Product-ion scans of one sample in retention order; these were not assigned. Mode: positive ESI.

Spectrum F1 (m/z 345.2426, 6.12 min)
(121.101,100);
(95.086,88);
(109.102,86);
(135.117,76);
(107.086,74);
(323.107,68);
(123.117,62);
(119.086,62);
(93.070,55);
(159.117,51);
(81.070,50);
(267.211,49);
(145.101,41);
(133.101,40);
(147.117,37);
(345.240,35);
(173.132,33);
(105.070,32)

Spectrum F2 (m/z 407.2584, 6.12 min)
(105.034,100);
(201.164,90);
(107.086,27);
(147.117,25);
(145.101,25);
(109.101,23);
(95.086,23);
(121.101,21);
(187.148,21);
(159.117,21);
(173.133,19);
(177.127,19);
(227.179,19);
(133.101,18);
(105.070,18);
(81.070,17);
(267.211,15);
(285.222,15)

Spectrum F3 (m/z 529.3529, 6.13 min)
(441.337,100);
(511.342,71);
(121.101,41);
(483.347,34);
(95.086,31);
(135.117,31);
(133.101,28);
(109.101,27);
(381.317,23);
(119.086,23);
(161.133,21);
(107.086,21);
(189.164,21);
(81.070,21);
(187.148,20);
(424.295,19);
(147.117,19);
(159.117,18)

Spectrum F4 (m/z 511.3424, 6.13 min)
(511.343,100);
(85.065,76);
(451.323,42);
(95.086,33);
(121.101,31);
(133.101,28);
(135.117,28);
(441.335,25);
(107.086,24);
(119.086,22);
(111.081,21);
(109.101,19);
(189.164,18);
(147.117,18);
(123.117,17);
(161.132,17);
(159.117,15);
(81.070,15)

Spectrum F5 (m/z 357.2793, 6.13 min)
(111.081,100);
(109.101,28);
(95.086,27);
(107.086,23);
(121.101,22);
(119.086,19);
(93.070,16);
(133.101,15);
(81.070,14);
(159.117,12);
(99.081,12);
(147.117,12);
(55.019,12);
(123.117,11);
(105.070,10);
(71.050,10);
(161.133,10);
(135.117,9)

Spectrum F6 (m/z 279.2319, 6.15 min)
(95.086,100);
(81.070,73);
(67.055,60);
(109.101,57);
(69.071,15);
(93.070,15);
(123.117,15);
(149.023,13);
(121.101,12);
(107.086,12);
(83.086,10);
(79.055,9);
(57.071,9);
(135.117,9);
(55.055,9);
(149.132,7);
(97.102,6);
(133.101,6)

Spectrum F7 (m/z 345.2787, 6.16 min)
(111.081,100);
(121.101,96);
(95.086,77);
(119.086,51);
(107.086,38);
(109.101,37);
(81.070,33);
(203.179,32);
(165.127,32);
(135.117,29);
(133.101,25);
(93.070,21);
(179.143,18);
(105.070,17);
(147.117,16);
(161.132,16);
(123.117,15);
(149.132,14)

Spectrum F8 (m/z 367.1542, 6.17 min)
(324.099,100);
(311.092,51);
(339.159,43);
(325.106,41);
(293.081,39);
(367.154,22);
(265.086,19);
(267.102,18);
(227.070,17);
(283.060,16);
(280.109,15);
(283.096,14);
(310.083,12);
(297.112,12);
(295.060,11);
(352.131,10);
(270.052,10);
(310.120,10)

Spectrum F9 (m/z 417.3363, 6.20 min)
(95.086,100);
(111.081,76);
(109.101,68);
(107.086,63);
(81.070,62);
(121.101,55);
(297.279,49);
(119.086,46);
(93.070,45);
(165.127,39);
(133.101,35);
(135.117,33);
(123.117,30);
(147.117,29);
(67.055,29);
(105.070,29);
(85.065,26);
(161.132,26)

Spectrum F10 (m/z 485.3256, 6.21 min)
(485.327,100);
(95.086,67);
(109.101,51);
(121.101,50);
(439.320,47);
(107.086,44);
(135.117,33);
(81.071,31);
(133.101,31);
(123.117,30);
(149.132,27);
(119.086,25);
(69.070,24);
(147.117,24);
(379.300,22);
(187.148,21);
(83.086,20);
(105.070,18)

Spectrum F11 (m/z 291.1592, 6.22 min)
(137.060,100);
(163.075,85);
(175.075,78);
(263.164,59);
(291.159,51);
(177.091,46);
(95.086,46);
(181.050,44);
(189.091,42);
(55.055,39);
(165.055,36);
(207.065,34);
(179.070,34);
(193.050,33);
(245.154,32);
(191.070,27);
(179.034,25);
(203.070,24)

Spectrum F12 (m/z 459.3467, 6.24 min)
(149.133,100);
(95.086,64);
(109.102,57);
(107.086,54);
(121.101,51);
(81.070,40);
(135.117,37);
(133.101,31);
(93.070,27);
(101.060,26);
(147.117,26);
(119.086,25);
(123.117,24);
(161.132,23);
(85.065,22);
(159.117,22);
(69.070,21);
(189.164,16)

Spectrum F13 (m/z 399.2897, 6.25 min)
(399.289,100);
(111.044,55);
(85.029,40);
(95.086,22);
(133.101,18);
(109.102,17);
(121.101,17);
(107.086,16);
(147.117,14);
(135.117,14);
(81.070,12);
(119.086,12);
(161.133,10);
(123.117,9);
(93.070,8);
(149.133,7);
(159.117,7);
(175.148,6)

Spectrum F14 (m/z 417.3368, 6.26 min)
(85.065,100);
(95.086,93);
(111.081,85);
(135.117,79);
(133.101,75);
(109.101,71);
(121.101,63);
(107.086,60);
(123.117,44);
(149.133,43);
(81.070,42);
(119.086,38);
(147.117,37);
(161.133,35);
(165.127,32);
(93.070,30);
(175.148,27);
(163.148,27)

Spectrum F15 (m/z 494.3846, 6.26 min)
(85.065,100);
(95.086,39);
(109.101,38);
(135.117,37);
(121.101,29);
(63.989,28);
(149.133,28);
(107.086,24);
(81.070,21);
(147.117,21);
(123.117,19);
(163.148,19);
(133.101,18);
(195.138,17);
(119.086,14);
(111.081,14);
(161.133,14);
(177.128,12)

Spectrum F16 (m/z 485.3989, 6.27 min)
(95.086,100);
(121.101,92);
(109.102,92);
(135.117,72);
(107.086,70);
(147.117,62);
(133.101,54);
(123.117,51);
(81.070,51);
(161.133,44);
(119.086,44);
(149.133,44);
(69.071,42);
(175.148,35);
(93.070,32);
(83.086,32);
(439.322,31);
(189.164,29)

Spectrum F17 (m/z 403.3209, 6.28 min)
(109.101,100);
(121.101,87);
(95.086,72);
(99.081,39);
(107.086,37);
(123.117,34);
(135.117,31);
(283.263,28);
(181.122,25);
(147.117,25);
(217.195,24);
(133.101,22);
(81.070,20);
(161.133,17);
(119.086,15);
(93.070,14);
(69.070,13);
(163.112,12)

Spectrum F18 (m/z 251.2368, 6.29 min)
(95.086,100);
(81.070,59);
(169.159,48);
(109.101,43);
(67.055,39);
(57.034,37);
(57.071,32);
(71.086,30);
(69.071,26);
(121.101,21);
(83.086,17);
(93.070,12);
(97.102,12);
(55.055,12);
(91.058,10);
(107.086,10);
(135.117,9);
(123.117,9)

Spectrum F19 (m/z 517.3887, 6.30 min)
(95.086,100);
(109.101,87);
(107.086,77);
(101.060,63);
(161.133,61);
(133.101,60);
(121.101,60);
(119.086,52);
(135.117,50);
(81.070,48);
(123.117,46);
(147.117,42);
(63.981,36);
(93.070,35);
(105.070,35);
(149.132,34);
(159.117,33);
(85.065,32)

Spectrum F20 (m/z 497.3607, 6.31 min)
(497.365,100);
(95.086,32);
(109.101,31);
(203.179,31);
(119.086,28);
(201.164,27);
(133.101,27);
(121.101,27);
(147.117,24);
(437.345,24);
(107.086,19);
(81.070,17);
(135.117,17);
(161.132,16);
(159.117,16);
(189.164,14);
(187.148,13);
(173.132,13)

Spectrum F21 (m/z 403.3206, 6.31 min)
(109.101,100);
(121.101,88);
(95.086,77);
(107.086,42);
(135.117,38);
(99.081,38);
(123.117,33);
(147.117,27);
(81.070,26);
(85.065,25);
(133.101,24);
(125.096,21);
(181.122,21);
(217.195,20);
(119.086,17);
(161.132,16);
(93.070,16);
(69.070,16)

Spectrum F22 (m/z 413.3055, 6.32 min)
(121.101,100);
(135.117,92);
(95.086,89);
(107.086,82);
(109.102,74);
(111.081,70);
(147.117,69);
(133.101,60);
(119.086,50);
(81.070,49);
(123.117,42);
(149.133,40);
(93.070,39);
(175.148,39);
(85.065,39);
(159.117,38);
(161.133,37);
(145.101,37)

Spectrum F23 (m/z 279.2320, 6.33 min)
(81.070,100);
(69.070,96);
(95.086,89);
(67.055,86);
(93.070,65);
(109.101,55);
(107.086,55);
(83.086,49);
(135.117,45);
(121.101,42);
(55.019,41);
(153.127,39);
(79.055,29);
(55.055,26);
(57.071,23);
(123.117,19);
(97.065,19);
(149.023,17)

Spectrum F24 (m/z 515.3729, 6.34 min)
(109.102,100);
(95.086,90);
(121.101,80);
(107.086,69);
(215.143,62);
(147.117,59);
(233.154,57);
(135.117,55);
(133.101,50);
(81.070,48);
(119.086,46);
(149.133,43);
(123.117,38);
(183.102,35);
(165.091,33);
(93.070,32);
(161.133,31);
(159.117,30)

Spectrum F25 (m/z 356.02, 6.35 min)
(356.017,100);
(339.990,30);
(341.987,18);
(311.995,15);
(340.993,11);
(320.045,9);
(313.991,8);
(312.998,4);
(302.033,3);
(321.047,3);
(266.998,3);
(322.042,2);
(310.986,2)

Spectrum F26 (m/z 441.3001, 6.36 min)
(261.221,100);
(111.081,78);
(55.019,74);
(95.086,62);
(139.075,55);
(181.086,49);
(109.102,48);
(121.101,42);
(107.086,42);
(153.091,39);
(81.070,35);
(262.225,31);
(135.117,29);
(133.101,29);
(83.086,28);
(123.117,27);
(353.284,26);
(119.086,23)

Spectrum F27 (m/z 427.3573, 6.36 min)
(205.159,100);
(95.086,57);
(187.148,28);
(109.102,27);
(81.070,22);
(121.101,21);
(163.112,20);
(107.086,19);
(135.117,17);
(119.086,16);
(289.216,16);
(133.101,15);
(123.117,15);
(147.117,15);
(149.133,14);
(69.070,13);
(161.133,13);
(137.133,11)

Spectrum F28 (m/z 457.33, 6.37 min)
(95.086,100);
(121.101,85);
(107.086,76);
(109.102,72);
(81.071,62);
(133.101,59);
(123.117,55);
(135.117,52);
(177.164,50);
(147.117,47);
(119.086,42);
(161.132,40);
(149.133,37);
(159.117,36);
(69.070,34);
(145.101,30);
(205.159,30);
(175.148,29)

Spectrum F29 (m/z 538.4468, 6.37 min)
(85.065,100);
(95.086,46);
(109.101,36);
(135.117,34);
(121.101,31);
(133.101,28);
(81.070,27);
(149.132,26);
(163.148,24);
(123.117,22);
(107.086,20);
(161.132,20);
(147.117,19);
(177.164,19);
(119.086,15);
(93.070,15);
(203.180,13);
(175.148,13)

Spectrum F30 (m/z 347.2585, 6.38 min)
(203.180,100);
(175.148,82);
(95.086,67);
(269.227,54);
(81.070,51);
(121.102,50);
(109.102,46);
(189.164,43);
(213.164,42);
(107.086,39);
(135.117,37);
(133.101,33);
(147.117,33);
(111.081,31);
(161.133,29);
(229.195,26);
(83.086,24);
(149.133,23)

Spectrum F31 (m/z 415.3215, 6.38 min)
(85.065,100);
(95.086,38);
(109.101,35);
(121.101,33);
(107.086,30);
(111.081,28);
(133.101,25);
(159.117,24);
(81.070,24);
(119.086,23);
(135.117,23);
(99.044,22);
(147.117,20);
(161.132,20);
(127.075,17);
(69.070,16);
(173.132,15);
(93.070,15)

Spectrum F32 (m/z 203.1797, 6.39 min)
(203.179,100);
(95.086,61);
(147.117,55);
(121.101,49);
(107.086,46);
(109.101,46);
(81.070,35);
(133.101,33);
(105.070,23);
(93.070,21);
(161.132,21);
(119.086,19);
(135.117,10);
(67.055,10);
(91.055,8);
(79.055,8);
(123.117,8);
(175.148,8)

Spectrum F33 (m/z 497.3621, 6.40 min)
(497.356,100);
(109.101,54);
(95.086,52);
(119.086,47);
(133.101,43);
(121.101,43);
(69.071,36);
(147.117,34);
(107.086,34);
(63.958,31);
(135.117,31);
(437.348,30);
(203.180,27);
(81.070,27);
(161.132,25);
(201.164,24);
(159.117,23);
(123.117,23)

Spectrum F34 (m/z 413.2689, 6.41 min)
(107.086,100);
(95.086,98);
(185.132,79);
(121.101,66);
(119.086,62);
(109.102,61);
(133.101,56);
(159.117,51);
(81.070,44);
(173.133,43);
(135.117,39);
(147.117,37);
(145.101,36);
(157.101,34);
(93.070,34);
(199.148,33);
(187.149,29);
(171.117,28)

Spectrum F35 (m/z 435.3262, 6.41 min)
(173.133,100);
(95.086,61);
(435.329,58);
(133.101,57);
(109.102,51);
(121.101,42);
(107.086,37);
(119.086,35);
(187.148,34);
(135.117,28);
(159.117,27);
(201.164,27);
(147.117,27);
(81.071,26);
(215.143,25);
(83.050,24);
(175.148,23);
(199.148,23)

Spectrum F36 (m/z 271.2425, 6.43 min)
(271.242,100);
(175.148,76);
(81.071,66);
(109.102,62);
(95.086,57);
(215.180,45);
(133.101,44);
(147.117,41);
(123.117,40);
(161.133,38);
(121.101,38);
(107.086,36);
(119.086,35);
(149.133,34);
(135.117,34);
(201.164,32);
(69.071,27);
(159.117,26)

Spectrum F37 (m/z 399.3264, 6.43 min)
(111.081,100);
(95.086,77);
(109.102,57);
(121.101,53);
(133.101,46);
(107.086,45);
(119.086,42);
(135.117,41);
(81.071,39);
(123.117,33);
(147.117,32);
(85.065,31);
(159.117,30);
(161.133,28);
(93.070,26);
(175.148,23);
(173.133,22);
(165.128,21)

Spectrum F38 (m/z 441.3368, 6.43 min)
(95.086,100);
(121.101,98);
(107.086,93);
(109.102,89);
(135.117,65);
(81.071,61);
(133.102,50);
(149.133,49);
(123.117,45);
(119.086,44);
(147.117,42);
(163.148,41);
(161.133,38);
(93.070,35);
(69.071,34);
(173.133,33);
(159.117,29);
(205.159,28)

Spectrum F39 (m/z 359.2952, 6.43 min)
(161.133,100);
(111.081,97);
(95.086,73);
(119.086,58);
(107.086,53);
(109.102,48);
(133.101,41);
(121.101,41);
(135.117,41);
(105.070,35);
(93.070,33);
(81.070,31);
(165.128,28);
(179.143,26);
(147.117,26);
(85.065,22);
(159.117,22);
(149.133,20)

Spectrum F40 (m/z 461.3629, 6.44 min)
(111.081,100);
(95.086,60);
(109.102,53);
(121.101,50);
(133.101,42);
(165.128,41);
(107.086,38);
(135.117,34);
(119.086,33);
(161.133,32);
(147.117,32);
(81.071,30);
(203.180,29);
(123.117,28);
(149.133,27);
(85.065,22);
(179.143,21);
(175.148,18)

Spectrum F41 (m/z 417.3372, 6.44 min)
(111.081,100);
(95.086,48);
(133.101,38);
(135.117,38);
(109.102,37);
(121.101,28);
(119.086,28);
(107.086,27);
(81.070,26);
(159.117,23);
(63.894,20);
(85.065,19);
(147.117,18);
(161.132,17);
(201.164,17);
(175.148,16);
(93.070,15);
(173.132,14)

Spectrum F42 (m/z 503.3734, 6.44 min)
(111.081,100);
(95.086,58);
(133.101,53);
(109.102,45);
(135.117,35);
(121.101,34);
(147.117,31);
(123.117,29);
(203.180,29);
(119.086,28);
(107.086,27);
(161.132,26);
(137.096,24);
(81.070,24);
(179.143,22);
(301.252,21);
(149.096,20);
(149.133,20)

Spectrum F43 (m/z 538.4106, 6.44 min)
(111.081,100);
(95.086,35);
(109.101,31);
(203.179,26);
(133.101,26);
(121.101,25);
(165.127,25);
(179.143,23);
(135.117,21);
(107.086,20);
(149.132,20);
(161.132,19);
(147.117,19);
(119.086,18);
(123.117,16);
(175.148,14);
(85.065,14);
(383.330,14)

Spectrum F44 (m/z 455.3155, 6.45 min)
(381.315,100);
(340.276,53);
(427.320,45);
(95.086,22);
(109.102,19);
(339.268,17);
(382.318,17);
(121.101,16);
(243.174,16);
(409.310,14);
(107.086,13);
(135.117,12);
(133.101,11);
(161.096,11);
(119.086,10);
(123.117,10);
(428.323,10);
(147.117,9)

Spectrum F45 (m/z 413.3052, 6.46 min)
(107.086,100);
(121.101,79);
(95.086,75);
(109.101,62);
(133.101,61);
(119.086,58);
(159.117,52);
(81.070,52);
(301.217,51);
(185.133,44);
(135.117,43);
(147.117,42);
(173.133,41);
(145.101,41);
(93.070,41);
(161.132,37);
(175.149,37);
(187.148,37)

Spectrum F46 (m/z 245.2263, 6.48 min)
(149.132,100);
(135.117,90);
(95.086,85);
(245.226,67);
(81.070,59);
(109.101,57);
(107.086,54);
(121.101,51);
(163.148,48);
(189.164,43);
(123.117,38);
(175.148,37);
(161.132,34);
(93.070,31);
(97.102,26);
(69.071,23);
(147.117,21);
(137.132,20)

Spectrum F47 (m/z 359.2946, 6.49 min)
(111.081,100);
(161.133,100);
(95.086,80);
(119.086,60);
(107.086,54);
(109.101,53);
(133.101,52);
(135.117,46);
(121.102,39);
(81.070,35);
(105.070,34);
(93.070,34);
(165.127,34);
(179.143,30);
(85.065,27);
(147.117,25);
(149.133,24);
(63.977,23)

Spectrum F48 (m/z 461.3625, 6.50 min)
(111.081,100);
(95.086,70);
(109.102,61);
(121.101,59);
(107.086,47);
(133.101,45);
(119.086,45);
(135.117,42);
(161.132,40);
(123.117,36);
(81.070,35);
(165.127,34);
(63.905,32);
(147.117,30);
(149.132,30);
(203.180,27);
(69.071,23);
(93.070,21)

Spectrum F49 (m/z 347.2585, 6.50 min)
(109.101,100);
(95.086,73);
(121.101,70);
(175.148,62);
(135.117,61);
(269.226,57);
(93.070,57);
(133.101,53);
(83.086,52);
(107.086,50);
(81.070,49);
(105.070,46);
(161.133,45);
(147.117,44);
(159.117,43);
(199.148,39);
(213.164,39);
(119.086,38)

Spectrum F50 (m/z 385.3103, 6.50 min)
(111.081,100);
(95.086,44);
(121.101,38);
(119.086,27);
(109.101,26);
(85.065,24);
(81.070,19);
(107.086,18);
(161.132,17);
(147.117,16);
(133.101,14);
(93.070,13);
(135.117,13);
(179.143,12);
(159.117,11);
(55.019,11);
(165.128,10);
(123.117,10)

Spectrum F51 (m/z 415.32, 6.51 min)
(85.065,100);
(95.086,31);
(111.081,30);
(107.086,28);
(121.101,27);
(109.101,27);
(133.101,23);
(159.117,21);
(135.117,21);
(119.086,19);
(81.070,19);
(147.117,17);
(93.070,15);
(351.268,15);
(69.070,14);
(123.117,14);
(161.132,14);
(149.133,10)

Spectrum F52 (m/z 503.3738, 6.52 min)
(111.081,100);
(95.086,59);
(133.101,54);
(109.102,50);
(121.101,37);
(135.117,35);
(147.117,33);
(107.086,29);
(203.180,28);
(123.117,28);
(119.086,27);
(81.070,26);
(149.132,26);
(161.133,26);
(137.096,25);
(179.143,22);
(205.159,20);
(85.065,19)

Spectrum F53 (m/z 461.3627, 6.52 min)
(111.081,100);
(95.086,62);
(109.102,52);
(121.101,49);
(133.101,41);
(165.128,37);
(119.086,36);
(107.086,32);
(135.117,31);
(81.070,29);
(161.133,27);
(147.117,26);
(203.180,25);
(149.133,24);
(123.117,24);
(85.065,20);
(179.143,20);
(93.070,18)

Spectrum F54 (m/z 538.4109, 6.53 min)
(111.081,100);
(95.086,44);
(133.101,35);
(203.179,32);
(109.102,28);
(165.128,28);
(121.102,26);
(161.133,26);
(383.331,25);
(149.132,23);
(135.117,22);
(85.065,22);
(119.086,21);
(179.143,21);
(107.086,19);
(147.117,18);
(123.117,17);
(163.148,17)

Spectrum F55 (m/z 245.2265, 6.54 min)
(95.086,100);
(149.133,95);
(245.227,91);
(135.117,86);
(121.101,79);
(109.102,73);
(81.070,64);
(107.086,59);
(123.117,57);
(189.164,56);
(175.148,56);
(163.148,47);
(161.133,41);
(97.102,39);
(93.070,32);
(83.086,24);
(119.086,24);
(133.101,23)

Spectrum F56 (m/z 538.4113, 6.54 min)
(111.081,100);
(85.065,68);
(95.086,54);
(109.102,52);
(121.102,40);
(133.101,37);
(135.117,37);
(147.117,31);
(149.133,31);
(203.180,30);
(165.128,29);
(81.070,29);
(107.086,28);
(161.132,28);
(123.117,26);
(119.086,22);
(179.143,21);
(83.086,18)

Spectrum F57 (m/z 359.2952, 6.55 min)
(109.102,100);
(95.086,75);
(121.102,47);
(107.086,42);
(127.112,40);
(133.101,37);
(135.117,32);
(81.071,27);
(85.065,27);
(119.086,27);
(229.195,27);
(189.164,26);
(161.133,25);
(147.117,25);
(173.133,21);
(149.133,21);
(93.070,20);
(123.117,19)

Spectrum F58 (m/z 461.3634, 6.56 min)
(111.081,100);
(95.086,74);
(109.102,60);
(121.102,53);
(133.101,52);
(119.086,45);
(165.128,40);
(135.117,39);
(147.117,38);
(107.086,38);
(203.180,37);
(63.907,36);
(81.071,34);
(149.133,33);
(85.066,33);
(161.133,27);
(123.118,21);
(175.148,20)

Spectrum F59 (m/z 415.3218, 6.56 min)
(109.102,100);
(85.065,95);
(95.086,91);
(121.102,81);
(107.086,72);
(147.117,62);
(99.081,53);
(153.128,46);
(133.101,44);
(123.117,44);
(81.070,41);
(135.117,41);
(125.096,38);
(119.086,36);
(93.070,32);
(69.071,29);
(161.132,29);
(111.081,27)

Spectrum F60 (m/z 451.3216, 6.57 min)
(451.321,100);
(433.311,32);
(205.159,7);
(434.314,7);
(299.201,6);
(187.148,5);
(423.326,4);
(109.102,4);
(233.154,3);
(133.101,3);
(121.101,3);
(95.086,3);
(147.117,3);
(177.164,3);
(107.086,3);
(119.086,3);
(165.127,2);
(215.144,2)

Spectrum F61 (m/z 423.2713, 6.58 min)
(109.101,100);
(95.086,96);
(107.086,76);
(121.101,76);
(81.070,65);
(217.159,54);
(159.117,54);
(147.117,53);
(119.086,49);
(133.101,47);
(135.117,47);
(161.133,44);
(123.117,40);
(69.071,40);
(205.159,38);
(203.180,35);
(149.133,34);
(187.148,33)

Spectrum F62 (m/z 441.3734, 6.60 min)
(95.086,100);
(109.102,100);
(121.101,68);
(107.086,67);
(189.164,57);
(135.117,54);
(133.101,53);
(81.070,51);
(147.117,50);
(119.086,46);
(187.148,45);
(159.117,37);
(149.133,36);
(123.117,35);
(161.133,34);
(63.958,33);
(163.148,32);
(145.102,29)

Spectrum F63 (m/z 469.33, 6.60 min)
(89.060,100);
(95.086,41);
(121.102,38);
(233.154,38);
(133.086,38);
(107.086,35);
(63.948,34);
(109.102,32);
(215.143,26);
(147.117,24);
(451.324,24);
(133.101,24);
(119.086,21);
(135.117,21);
(81.071,21);
(187.149,20);
(175.112,20);
(123.117,19)

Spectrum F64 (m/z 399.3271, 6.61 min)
(95.086,100);
(121.102,61);
(135.117,59);
(109.102,46);
(191.180,45);
(107.086,43);
(149.133,43);
(81.071,40);
(147.117,29);
(119.086,29);
(133.102,27);
(161.133,24);
(93.070,24);
(163.148,21);
(177.128,21);
(203.180,16);
(195.138,15);
(123.117,15)

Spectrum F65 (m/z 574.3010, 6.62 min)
(263.128,100);
(264.131,25);
(235.133,22);
(217.123,9);
(163.076,6);
(236.136,5);
(137.060,4)

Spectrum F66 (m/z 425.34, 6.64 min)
(93.070,100);
(109.102,69);
(95.086,66);
(121.102,42);
(107.086,37);
(81.071,35);
(119.086,33);
(135.117,30);
(133.101,28);
(111.081,28);
(123.117,25);
(147.117,25);
(161.133,24);
(69.071,23);
(137.097,22);
(89.060,20);
(64.089,19);
(149.133,18)

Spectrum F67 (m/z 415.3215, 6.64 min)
(95.086,100);
(191.143,90);
(135.117,86);
(121.102,83);
(109.102,78);
(149.133,71);
(173.133,66);
(107.086,65);
(133.101,58);
(177.128,57);
(159.117,57);
(147.117,54);
(119.086,54);
(81.071,46);
(161.133,43);
(163.112,38);
(205.159,36);
(189.164,35)

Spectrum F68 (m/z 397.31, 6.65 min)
(191.143,100);
(159.117,75);
(173.133,65);
(147.117,57);
(107.086,54);
(95.086,53);
(121.101,52);
(119.086,46);
(133.101,45);
(109.101,43);
(145.101,41);
(161.132,39);
(189.164,39);
(135.117,38);
(81.070,35);
(187.148,31);
(149.133,31);
(201.164,30)

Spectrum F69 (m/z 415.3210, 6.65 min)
(95.086,100);
(191.143,80);
(135.117,71);
(109.102,70);
(121.101,69);
(149.133,61);
(173.133,59);
(107.086,56);
(159.117,55);
(177.127,53);
(147.117,51);
(133.101,48);
(81.070,45);
(119.086,42);
(205.159,38);
(163.112,36);
(161.133,35);
(135.081,33)

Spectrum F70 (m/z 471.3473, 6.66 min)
(95.086,100);
(145.101,85);
(425.342,72);
(109.102,63);
(107.086,58);
(121.102,52);
(205.159,51);
(133.101,49);
(81.070,46);
(187.148,45);
(119.086,42);
(135.117,42);
(123.117,41);
(147.117,40);
(201.164,39);
(149.133,37);
(69.071,37);
(161.132,35)

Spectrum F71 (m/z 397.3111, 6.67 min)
(191.143,100);
(159.117,81);
(95.086,65);
(173.133,63);
(147.117,62);
(121.102,61);
(107.086,56);
(119.086,51);
(133.102,49);
(109.102,44);
(145.102,44);
(135.117,42);
(189.164,39);
(81.071,36);
(161.133,36);
(149.133,34);
(187.149,34);
(177.128,32)

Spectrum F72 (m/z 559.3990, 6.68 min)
(527.372,100);
(457.330,25);
(443.314,21);
(559.400,21);
(528.375,17);
(385.271,14);
(413.301,10);
(541.386,9);
(137.058,9);
(429.298,7);
(483.344,6);
(525.393,6);
(193.083,5)

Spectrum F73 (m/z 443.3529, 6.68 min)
(205.159,100);
(95.086,95);
(285.222,93);
(109.102,78);
(107.086,76);
(121.102,73);
(167.143,62);
(147.117,60);
(135.117,58);
(81.071,52);
(149.133,51);
(161.133,49);
(163.112,45);
(163.148,45);
(69.071,42);
(133.101,41);
(177.164,41);
(123.117,39)

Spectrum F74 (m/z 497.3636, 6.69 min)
(133.102,100);
(121.102,79);
(217.159,45);
(95.086,39);
(109.102,37);
(107.086,37);
(119.086,34);
(189.164,33);
(135.117,31);
(465.298,31);
(173.133,30);
(191.144,28);
(159.117,28);
(147.117,25);
(201.164,21);
(175.149,18);
(145.102,18);
(81.071,18)

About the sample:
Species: Euphorbiaceae
Mass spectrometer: Q-Exactive Plus
Preparation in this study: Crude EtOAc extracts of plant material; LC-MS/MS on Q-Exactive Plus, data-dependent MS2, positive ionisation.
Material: plant crude extract
Setting: New Caledonia
Method: Q-Exactive Plus, ddMS2, positive mode
Extract: ethyl acetate
Project: New Caledonian Euphorbiaceae part2
